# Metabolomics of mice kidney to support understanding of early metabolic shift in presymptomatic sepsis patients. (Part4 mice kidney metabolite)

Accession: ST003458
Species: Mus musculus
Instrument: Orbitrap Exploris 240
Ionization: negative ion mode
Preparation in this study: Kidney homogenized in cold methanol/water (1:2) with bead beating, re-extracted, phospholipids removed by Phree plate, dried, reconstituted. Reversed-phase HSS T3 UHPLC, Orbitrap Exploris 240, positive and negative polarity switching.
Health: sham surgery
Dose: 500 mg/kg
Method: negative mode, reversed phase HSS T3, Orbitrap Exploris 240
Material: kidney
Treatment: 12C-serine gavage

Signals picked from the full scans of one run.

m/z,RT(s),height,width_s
291.021,352,1.7e5,3
512.213,352,1.3e5,3
290.013,352,1.3e5,3
269.112,352,1.3e5,3
326.997,352,1.2e5,3
303.050,352,9.3e4,3
414.034,352,8.8e4,3
446.979,352,8.5e4,3
590.229,352,8.5e4,3
328.994,352,8.2e4,3
404.005,352,7.8e4,3
317.094,352,7.8e4,3
348.995,352,7.4e4,3
329.983,352,7.4e4,3
369.036,352,6.7e4,3
344.051,352,6.6e4,3
359.024,352,6.3e4,3
157.135,352,5.3e4,3
334.023,352,5.1e4,3
342.052,352,4.9e4,3
371.230,352,4.7e4,3
570.245,352,4.6e4,2
330.052,353,3.2e5,3
356.000,353,2.5e5,3
338.149,353,2.2e5,3
416.165,353,2.0e5,3
345.128,353,1.9e5,3
357.997,353,1.4e5,3
304.130,353,1.2e5,3
500.284,353,1.1e5,3
331.060,353,9.2e4,3
299.123,353,6.4e4,3
387.225,353,5.1e4,3
520.289,354,1.3e5,2
471.207,354,8.2e4,2
229.874,355,2.2e5,20
677.333,355,7.9e4,2
238.875,355,7.6e4,11
279.084,355,6.0e4,3
331.178,355,6.0e4,3
